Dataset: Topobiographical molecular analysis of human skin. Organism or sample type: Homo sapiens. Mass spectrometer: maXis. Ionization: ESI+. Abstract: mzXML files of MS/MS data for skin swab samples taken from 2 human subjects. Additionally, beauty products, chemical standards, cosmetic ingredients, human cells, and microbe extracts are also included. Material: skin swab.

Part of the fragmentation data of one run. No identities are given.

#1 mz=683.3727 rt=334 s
++++ 70-100% | 665.3563
+++ 30-70% | 193.0139 279.0855 301.2010 302.2049 365.1583 579.2805 580.2846 666.3521
++ 10-30% | 261.0728 366.1594 475.1944 581.2815 667.3651

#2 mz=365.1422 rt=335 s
++++ 70-100% | 363.1547
+ 0-10% | 121.0643 124.1218 134.0937 155.1089 191.1051 197.1417 219.1781 230.1617 243.1003 247.1249 268.1506 348.2287 363.1096

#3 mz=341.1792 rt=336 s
++++ 70-100% | 191.1072
+++ 30-70% | 163.0754
++ 10-30% | 105.0351 133.0650 135.0801 173.0943 325.1414
+ 0-10% | 105.0704 107.0492 115.0529 192.1101 209.1151 323.1665 326.1421

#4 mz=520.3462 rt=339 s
++++ 70-100% | 520.3386
++ 10-30% | 184.0722
+ 0-10% | 104.1094 124.9990 163.0758 223.2025 251.1274 298.1767 331.1221 496.8342 502.3329 503.3412 512.2992 517.3062

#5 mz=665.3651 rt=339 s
++++ 70-100% | 144.0784 175.0060 662.2854
+++ 30-70% | 102.0704 109.0306 111.0389 193.0092 195.0150 208.0242 209.0952 211.0720 457.1170 475.1924 662.4186

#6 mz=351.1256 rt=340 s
++++ 70-100% | 351.1211
++ 10-30% | 155.0144
+ 0-10% | 106.0331 152.0196 158.1121 195.1182 220.9421 263.9256 274.0432 277.2152 285.9558 316.2290 336.2977 349.1656

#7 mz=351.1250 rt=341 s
++++ 70-100% | 155.0167
+++ 30-70% | 351.1201
++ 10-30% | 134.0986
+ 0-10% | 91.0536 106.0617 108.0798 154.0326 157.0863 182.0636 247.0752 262.0266 285.0924 285.2636 348.6707

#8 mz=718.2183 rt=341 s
++++ 70-100% | 365.1351
++ 10-30% | 366.1400 367.0923 367.1367
+ 0-10% | 109.1042 119.0472 206.0418 222.1390 227.2012 319.8561 595.3217 701.4444 711.9638 713.4352

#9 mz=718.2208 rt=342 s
++++ 70-100% | 365.1335
+++ 30-70% | 366.1380
++ 10-30% | 95.0856 227.1975
+ 0-10% | 105.0362 153.8955 190.0931 376.0655 461.2833 652.1600 668.3285 669.4237 710.9564 713.9467

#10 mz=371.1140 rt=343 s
++++ 70-100% | 155.0162
+++ 30-70% | 354.0804
++ 10-30% | 91.0561 157.0154 182.0640 198.0596 356.0755
+ 0-10% | 161.1337 175.1474 200.0715 222.0485 226.2185 262.0186 294.2109

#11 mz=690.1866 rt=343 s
++++ 70-100% | 337.1040
++ 10-30% | 227.2053 338.1091
+ 0-10% | 115.0785 164.0797 335.1837 335.2263 339.1114 377.8034 518.1973 534.2369 653.4454 662.3441 688.4426

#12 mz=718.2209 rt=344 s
++++ 70-100% | 365.1355
++ 10-30% | 227.2020 366.1397 711.4468
+ 0-10% | 195.0733 219.1783 235.0620 261.1327 305.1520 365.2765 367.1478 565.2806 711.9432 713.4258

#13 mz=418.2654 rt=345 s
++++ 70-100% | 376.0642
+++ 30-70% | 377.0651
++ 10-30% | 191.1075 193.0109 209.1183 251.1673 378.0597
+ 0-10% | 96.0555 105.0730 126.0543 163.0297 217.1199 269.0241 372.2518

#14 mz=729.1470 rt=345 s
++++ 70-100% | 376.0644
+++ 30-70% | 377.0690
++ 10-30% | 378.0631 725.4320
+ 0-10% | 131.0834 149.0558 183.1724 211.1067 227.2031 270.0751 293.2025 377.2936 485.2431 626.2346

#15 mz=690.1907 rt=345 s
++++ 70-100% | 337.1047
++ 10-30% | 228.2025 338.1082 365.1358
+ 0-10% | 133.0864 191.1501 227.2006 288.1519 357.0511 366.1379 429.3978 591.3504 591.9162 685.9900

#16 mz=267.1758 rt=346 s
++++ 70-100% | 98.9847
+++ 30-70% | 155.0464
++ 10-30% | 219.0371 228.0401 231.0493
+ 0-10% | 102.9238 171.1005 210.0289 211.0314 221.1487 222.0484 223.0153 231.9750 233.1818

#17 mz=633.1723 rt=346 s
++++ 70-100% | 307.0932
+++ 30-70% | 308.0962 349.0596
++ 10-30% | 227.1978 350.0653 630.9475 631.4469
+ 0-10% | 91.0541 163.0726 228.2083 233.0374 309.1378 327.0776 355.1898

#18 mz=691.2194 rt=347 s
++++ 70-100% | 365.1362
+++ 30-70% | 365.0331 366.1394
++ 10-30% | 365.0765 366.0347 685.9865
+ 0-10% | 227.1991 367.1408 372.9768 431.0051 525.0938 678.7046 681.4055 686.4908

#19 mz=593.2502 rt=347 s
++++ 70-100% | 267.1717
+++ 30-70% | 98.9838 155.0472 211.1083
++ 10-30% | 268.1726 327.0788
+ 0-10% | 156.0465 212.1113 227.2031 233.0365 258.7507 269.1738 509.0781 591.3525

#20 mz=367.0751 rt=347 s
++++ 70-100% | 327.0779
++ 10-30% | 152.0605 328.0813 364.0590
+ 0-10% | 153.0690 187.0307 194.9527 215.0267 228.0934 233.0339 251.0454 329.0876 355.0581 365.1389

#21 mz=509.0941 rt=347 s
++++ 70-100% | 327.0771
+++ 30-70% | 153.0667 185.1146 288.9917 307.0053 314.7983 325.0107 328.0839 364.0599 373.0630 383.0309 388.3444 449.0126 472.0043

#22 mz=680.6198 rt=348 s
++++ 70-100% | 350.0636 351.0656
+++ 30-70% | 349.0602
++ 10-30% | 227.2006 327.0765 351.1769 352.0670 363.0403 372.0484 517.0735 517.5737 526.0739 526.5730 677.1310

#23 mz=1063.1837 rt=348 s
++++ 70-100% | 429.0408 737.1026 738.1041
+++ 30-70% | 411.0297
++ 10-30% | 288.9933 325.0158 343.0221 412.0367 430.0485 449.0626 739.1086
+ 0-10% | 194.9525 447.0513 448.0618

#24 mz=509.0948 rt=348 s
++++ 70-100% | 509.0885
+++ 30-70% | 327.0791 364.0639
++ 10-30% | 133.0873 182.0873 183.1003 185.1118 227.2005 288.9951 325.0111 340.3553 343.0247 373.0653 465.8569

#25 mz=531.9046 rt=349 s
++++ 70-100% | 531.8989
++ 10-30% | 268.0434 327.0773 343.0247 354.1043 364.0632 388.3392 509.0878 509.5895 510.0867 518.0889 518.1296 529.3393 530.3414

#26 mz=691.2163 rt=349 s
++++ 70-100% | 365.1356
+++ 30-70% | 366.1410
++ 10-30% | 227.1990 337.1049 338.1100 367.1365
+ 0-10% | 91.0561 129.0902 228.1965 307.2637 327.0783 328.0973 339.1082 363.2388

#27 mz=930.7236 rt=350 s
++++ 70-100% | 930.7108
++ 10-30% | 296.3310 297.3293 321.8504 424.2926 518.7906 928.5276
+ 0-10% | 153.0705 496.3645 504.2982 532.4465 534.4716 748.0736 911.4799

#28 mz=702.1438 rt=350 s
++++ 70-100% | 376.0647
++ 10-30% | 227.1998 349.0593 377.0662 378.0615
+ 0-10% | 135.1156 228.2045 329.0867 351.1774 373.1100 691.9252 692.4294 699.9363 700.4261

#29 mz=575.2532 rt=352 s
++++ 70-100% | 575.2459
+ 0-10% | 129.0934 185.1397 188.1016 221.1409 227.2051 231.1340 248.1324 298.3070 302.2068 313.2769 377.2123 555.2933 571.8868

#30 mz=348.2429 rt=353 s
++++ 70-100% | 129.0912
+++ 30-70% | 185.1173
++ 10-30% | 101.0611 129.0513 203.1324 271.1935 346.1725
+ 0-10% | 125.0094 147.1032 157.1035 227.2032 257.1374 317.1874 331.2045

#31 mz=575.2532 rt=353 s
++++ 70-100% | 575.2449
++ 10-30% | 365.1366 556.4202 572.4282
+ 0-10% | 129.0886 133.0906 177.1086 229.2118 302.2101 315.2923 555.4113 571.8955 572.8896 573.4496

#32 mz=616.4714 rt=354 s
++++ 70-100% | 616.4636
++ 10-30% | 599.4380 600.4417
+ 0-10% | 133.0846 177.1148 221.1372 265.1653 274.2435 309.1914 380.3001 511.3790 601.4540 610.9480 611.4448

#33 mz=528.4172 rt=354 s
++++ 70-100% | 511.3835
+++ 30-70% | 512.3868
++ 10-30% | 133.0848 177.1114 185.1886 221.1394 229.2190 273.2426 362.1254 371.2264 423.3408
+ 0-10% | 141.1687 327.1964 513.3893

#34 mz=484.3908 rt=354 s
++++ 70-100% | 467.3576
+++ 30-70% | 468.3615 484.3860
++ 10-30% | 133.0859 177.1114 221.1384 229.2160 273.2404 327.2005 338.0424 469.3560
+ 0-10% | 141.1147 423.3257 427.1057

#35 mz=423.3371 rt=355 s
++++ 70-100% | 322.3090
+++ 30-70% | 133.0873 177.1119 229.2161 423.3338
++ 10-30% | 141.1635 188.1074 239.1464 283.1728 323.3118 335.2734 379.3050
+ 0-10% | 185.1897 273.2353

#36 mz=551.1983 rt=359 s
++++ 70-100% | 149.0598
+++ 30-70% | 193.0867
++ 10-30% | 105.0322 150.0612 341.1026 544.9022
+ 0-10% | 106.0289 163.0752 175.1289 199.1203 309.2847 323.2285 536.9884 545.9042

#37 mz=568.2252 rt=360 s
++++ 70-100% | 149.0599 341.1010
+++ 30-70% | 193.0843
++ 10-30% | 105.0340 150.0632 194.0893 342.1035 534.3984
+ 0-10% | 148.1081 175.1289 376.7722 383.2498 534.2690 553.3482

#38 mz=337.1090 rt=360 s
++++ 70-100% | 335.2163
+++ 30-70% | 135.1225 136.9404 238.1628 248.1042 261.1935 265.2577 296.0723 297.2023 317.2123 327.0500

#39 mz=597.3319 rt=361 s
++++ 70-100% | 597.3242
+ 0-10% | 117.0898 149.0240 216.1246 227.1965 235.1531 247.1029 309.2797 476.3145 577.1384 578.1345 579.2736 580.2874 593.9066

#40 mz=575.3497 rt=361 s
++++ 70-100% | 343.2118 429.2439
+++ 30-70% | 301.2004 430.2511 557.3325 559.3857
++ 10-30% | 111.0425 129.0891 149.0205 215.1238 277.2153 361.2159 471.2560 560.3804

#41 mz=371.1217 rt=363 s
++++ 70-100% | 105.0332 163.0744
++ 10-30% | 106.0366 164.0790 253.0154 309.0955 311.0558 368.1449 369.1197
+ 0-10% | 194.9758 303.0158 310.0957 311.0915 339.1584

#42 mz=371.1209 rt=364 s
++++ 70-100% | 105.0334 163.0757
++ 10-30% | 106.0365 164.0754 189.0228 295.0445 310.0901 368.1396 369.1193 369.2269
+ 0-10% | 334.0113 355.2739 359.0218 369.3466

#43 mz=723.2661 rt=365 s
++++ 70-100% | 381.1089
+++ 30-70% | 382.1109
++ 10-30% | 383.1083
+ 0-10% | 121.0983 163.0726 191.0674 343.1454 345.2668 365.1337 366.1412 378.2089 379.1518 384.1089 555.2045

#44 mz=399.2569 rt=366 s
++++ 70-100% | 199.0727 299.1617
++ 10-30% | 98.9838 105.0326 163.0745 271.1574 341.0946
+ 0-10% | 107.0857 107.9660 124.9961 126.0050 243.1040 269.2032 300.1640

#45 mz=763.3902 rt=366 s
++++ 70-100% | 421.2325
++ 10-30% | 146.9812 365.1353 422.2353
+ 0-10% | 221.0542 321.1415 366.1360 419.0766 423.0951 423.2405 435.0827 436.0861 437.0797 761.2334

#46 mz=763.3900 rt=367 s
++++ 70-100% | 421.2321
++ 10-30% | 365.1354 422.2362
+ 0-10% | 146.9829 221.0556 321.1444 366.1391 423.2384

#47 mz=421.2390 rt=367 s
++++ 70-100% | 419.1353
+++ 30-70% | 121.0424 164.0759 204.9671 360.9421 362.3600 362.6893 363.1817 365.1338 419.1923
++ 10-30% | 321.1429

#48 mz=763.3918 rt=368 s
++++ 70-100% | 421.2322
++ 10-30% | 365.1357 422.2330
+ 0-10% | 171.1006 203.0448 221.0544 321.1458 366.1352 419.2331 420.8890 423.2411 435.0859 437.0910 761.2109

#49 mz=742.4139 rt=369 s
++++ 70-100% | 707.3641
+++ 30-70% | 129.0912 365.1525 407.1664 475.1953 579.2717 581.2934 708.3647 725.3730
++ 10-30% | 175.0028 301.2027 403.2780 621.3003 726.3720

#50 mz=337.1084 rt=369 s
++++ 70-100% | 337.1046
++ 10-30% | 335.2203
+ 0-10% | 121.0993 141.1154 196.0852 297.9431

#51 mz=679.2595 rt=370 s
++++ 70-100% | 365.1362
++ 10-30% | 337.1009 366.1390
+ 0-10% | 106.0759 117.0985 133.0803 227.1210 338.1090 339.0959 361.2292 368.7956 428.0267 469.7079 506.7564

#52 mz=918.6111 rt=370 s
++++ 70-100% | 227.2003 677.9791 789.9878
+++ 30-70% | 228.2058 247.9283 321.9316 454.9356 565.9655
++ 10-30% | 319.9339 342.9207 453.9475 563.9652 675.9806 678.9812

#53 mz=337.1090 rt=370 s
++++ 70-100% | 337.1049
+++ 30-70% | 335.1245
++ 10-30% | 110.9718
+ 0-10% | 105.0342 107.0878 125.1006 193.1867 322.2891 334.3314 335.2241

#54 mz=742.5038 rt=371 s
++++ 70-100% | 227.1999
+++ 30-70% | 725.4669
++ 10-30% | 111.0408 175.0017 193.0117 261.0767 343.2178 366.1584 399.1783 407.1723 475.1940 707.3564 708.3759 740.5122

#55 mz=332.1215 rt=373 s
++++ 70-100% | 149.0230
++ 10-30% | 91.0540 149.0612 150.0269
+ 0-10% | 93.0321 105.0309 133.0184 143.9899 205.0860 215.1700 271.0876 279.0568 285.0921 313.1381

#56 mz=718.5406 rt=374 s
++++ 70-100% | 255.2285 265.1646 335.1262 702.5005
+++ 30-70% | 204.8875 206.1530 250.1125 271.6980 287.2533 377.9193 437.3483 527.3341 673.9273 701.5026

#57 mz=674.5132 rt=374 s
++++ 70-100% | 365.1358 674.5042
+++ 30-70% | 657.4744
++ 10-30% | 133.0874 255.2278 366.1389
+ 0-10% | 129.0743 157.1019 188.0756 199.2073 221.1369 456.3647 664.0028 671.4418

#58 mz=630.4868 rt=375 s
++++ 70-100% | 630.4783
++ 10-30% | 177.1086 287.2532 459.2769 613.4521 614.4604
+ 0-10% | 133.0851 180.0906 243.2360 255.2274 256.2330 265.1679 335.1186 583.3903

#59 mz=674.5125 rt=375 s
++++ 70-100% | 674.5054
+++ 30-70% | 365.1329 657.4800
++ 10-30% | 113.0592 133.0859 243.2324 337.1082 658.4912 672.9147
+ 0-10% | 182.0714 287.2538 289.7166 363.0190 646.6127

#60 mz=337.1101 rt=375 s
++++ 70-100% | 335.1245
++ 10-30% | 137.0988 151.0959 203.1751 221.9656 258.1340 275.1186 295.1666 303.6741 316.1829 319.2483 335.2106

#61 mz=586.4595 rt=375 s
++++ 70-100% | 569.4228 586.4515
+++ 30-70% | 570.4243
++ 10-30% | 133.0874 177.1121 221.1410 243.2333 255.2297 287.2576 583.3759
+ 0-10% | 343.2457 411.7078 571.4280 584.8318

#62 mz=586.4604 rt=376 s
++++ 70-100% | 586.4529
+++ 30-70% | 569.4260
++ 10-30% | 133.0872 177.1124 255.2325 415.2499 570.4308
+ 0-10% | 156.1805 221.1358 265.1631 287.2557 301.1414 309.2849 324.3591

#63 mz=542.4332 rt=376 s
++++ 70-100% | 525.3998 542.4277
+++ 30-70% | 526.4014
++ 10-30% | 113.0592 133.0853 177.1134 199.2046 221.1401 243.2296 244.2356 261.1086 371.2289 372.2387 527.4066

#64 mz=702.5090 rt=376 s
++++ 70-100% | 227.2015
++ 10-30% | 123.1171 129.0970 168.9877 228.2043 255.2352 309.2770 365.1402 375.2843 470.1133 521.7519 528.3576 685.4664 686.4830

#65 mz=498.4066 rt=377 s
++++ 70-100% | 481.3743
+++ 30-70% | 177.1117 301.1376 327.2047 482.3791
++ 10-30% | 117.0931 221.1400 243.2305
+ 0-10% | 124.0776 155.1773 287.2573 328.2073 437.3440 491.7287

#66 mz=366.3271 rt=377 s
++++ 70-100% | 349.2958
+++ 30-70% | 195.1228
++ 10-30% | 85.1175 196.1259 243.0960 243.2368 350.2976
+ 0-10% | 112.9937 133.1056 195.1524 195.1759 244.1027 351.3001 351.6691

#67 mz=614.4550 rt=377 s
++++ 70-100% | 227.2004 337.1051 614.4488
+++ 30-70% | 228.2032 597.4216
++ 10-30% | 107.0858 121.0665 131.0720 199.1203 335.1259 338.1075 596.4036 605.3953 606.3792

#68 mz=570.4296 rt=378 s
++++ 70-100% | 227.2006
+++ 30-70% | 570.4213
++ 10-30% | 133.0858 177.1091 228.2031 255.2338 309.2713 553.3917
+ 0-10% | 183.1755 221.1398 235.1349 551.4261 554.3932 562.3653

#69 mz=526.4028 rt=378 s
++++ 70-100% | 227.1999
+++ 30-70% | 509.3734
++ 10-30% | 177.1119 511.3721 526.3959
+ 0-10% | 133.0873 145.0200 189.0392 228.2038 229.2080 398.2487 405.3143 510.3683 519.3338

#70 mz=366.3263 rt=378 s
++++ 70-100% | 349.2969
+++ 30-70% | 195.1234
++ 10-30% | 133.0864 151.0991 227.1940 242.2207 243.1065 327.1973 341.1161 347.6835

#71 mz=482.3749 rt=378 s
++++ 70-100% | 227.2002
+++ 30-70% | 228.2073
++ 10-30% | 133.0835 141.1106 247.2015 465.3437 482.3684
+ 0-10% | 101.0645 109.1073 119.0666 436.3550 456.1989 466.3519 472.3010

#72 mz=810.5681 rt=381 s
++++ 70-100% | 810.5574
++ 10-30% | 247.2086
+ 0-10% | 163.1083 191.9122 205.0725 265.1626 278.0730 401.1624 487.2289 499.1782 757.4993 794.5353 800.5174 807.4852

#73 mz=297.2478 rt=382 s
++++ 70-100% | 183.1372
+++ 30-70% | 169.1583 251.2371
++ 10-30% | 141.1261 142.1304 184.1397 233.2249 252.2402 279.2315
+ 0-10% | 139.1077 145.1063 170.1620 189.0913 259.2052

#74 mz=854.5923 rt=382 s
++++ 70-100% | 854.5801
++ 10-30% | 361.2166 557.3421 837.5489
+ 0-10% | 127.1436 129.0840 175.0001 279.0818 301.2009 407.1137 558.3343 812.5949 839.3595 851.5964

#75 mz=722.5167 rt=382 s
++++ 70-100% | 365.1337 379.1522 705.4778
+++ 30-70% | 183.1406 225.1134 255.2367 309.1903 380.1474 641.3521 680.9183
++ 10-30% | 172.9415 214.1244 366.1357 426.1451

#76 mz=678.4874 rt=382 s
++++ 70-100% | 678.4797
+++ 30-70% | 365.1335
++ 10-30% | 337.1037 661.4521
+ 0-10% | 135.0809 247.2045 291.2331 335.2595 338.1076 366.1341 371.1628 635.4389 662.4520 669.4857

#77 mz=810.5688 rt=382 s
++++ 70-100% | 793.5385
+++ 30-70% | 147.0864 247.2126 729.3980 794.5381
++ 10-30% | 95.0507 125.0940 126.0988 177.1167 246.8907 271.1641 413.7514 769.0063 792.0123

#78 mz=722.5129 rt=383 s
++++ 70-100% | 722.5043
++ 10-30% | 705.4727
+ 0-10% | 125.0940 175.1132 212.9187 247.2032 365.1377 379.1494 380.1643 468.3645 568.6555 641.3432 706.4815 707.4807

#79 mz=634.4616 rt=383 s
++++ 70-100% | 634.4537
+++ 30-70% | 617.4265
++ 10-30% | 177.1114 221.1412 337.1034 339.1595 613.4396 618.4301
+ 0-10% | 132.0888 133.0878 202.0855 247.0875 291.2345 553.2929

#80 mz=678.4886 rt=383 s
++++ 70-100% | 678.4802
++ 10-30% | 337.1048 365.1371 661.4525
+ 0-10% | 133.0856 147.0781 149.0945 291.2303 335.2625 338.1050 366.1364 379.1512 662.4624 663.4598

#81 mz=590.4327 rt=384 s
++++ 70-100% | 590.4265
+++ 30-70% | 573.4037 574.4086
++ 10-30% | 177.1119 199.0839
+ 0-10% | 113.0634 185.7814 200.1221 219.1399 219.1752 230.1467 265.1630 353.2081 372.9730

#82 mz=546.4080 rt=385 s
++++ 70-100% | 529.3718
+++ 30-70% | 546.4009
++ 10-30% | 133.0849 291.2311 403.2308 530.3783
+ 0-10% | 104.0605 177.1116 247.2063 248.2060 292.2321 315.1795 404.2344 504.8292

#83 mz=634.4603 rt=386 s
++++ 70-100% | 634.4520
+++ 30-70% | 617.4237
++ 10-30% | 133.0865 177.1137 618.4279
+ 0-10% | 121.0667 247.2074 276.1599 291.2302 309.1922 397.2377 593.3901 619.4318 630.9301

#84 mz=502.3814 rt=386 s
++++ 70-100% | 485.3463
+++ 30-70% | 359.2059 486.3513
++ 10-30% | 121.0630 133.0871 165.0897 177.1126 209.1192 271.1544 291.2296 315.1763 360.2061 407.3328 485.4837

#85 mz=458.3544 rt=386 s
++++ 70-100% | 315.1796 441.3209
++ 10-30% | 133.0847 209.1154 227.1285 271.1573 291.2308 316.1833 442.3196 458.3479
+ 0-10% | 121.0718 198.9941 286.1808 443.4104

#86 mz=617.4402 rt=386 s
++++ 70-100% | 568.3897 568.8761
+++ 30-70% | 133.0858 570.8670 571.3633 608.9112
++ 10-30% | 221.1387 247.2051 286.1404 569.3914 608.3584 614.4719 615.3544 615.7412

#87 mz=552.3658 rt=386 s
++++ 70-100% | 504.8259
+++ 30-70% | 133.0826 177.1210 502.3463 502.8463 505.3223 507.3033 507.8087 543.3696 549.4048 550.3384 550.4033
++ 10-30% | 195.1440 230.1165

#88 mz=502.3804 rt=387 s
++++ 70-100% | 485.3462
+++ 30-70% | 359.2056 407.3362
++ 10-30% | 133.0859 291.2300 486.3499
+ 0-10% | 121.0641 147.0849 177.1129 360.2104 361.2114 424.3629 441.3201 487.3509

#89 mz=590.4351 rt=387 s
++++ 70-100% | 590.4277
+++ 30-70% | 573.3994
++ 10-30% | 133.0856 221.1429 232.1266 257.2468 265.1737 291.2279 297.1729 349.1719 379.2967 447.2473 537.8643 574.4049

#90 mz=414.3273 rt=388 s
++++ 70-100% | 271.1540
++ 10-30% | 272.1570 397.2929
+ 0-10% | 119.0867 121.0640 133.0865 163.0765 165.0896 177.1127 183.1041 209.1137 227.1254 291.2336 398.2937

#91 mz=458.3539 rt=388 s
++++ 70-100% | 315.1785 441.3213
++ 10-30% | 133.0854 165.0951 209.1181 227.1232 316.1841 442.3258 458.3483
+ 0-10% | 103.0561 177.1105 291.2347 335.2550 397.2925
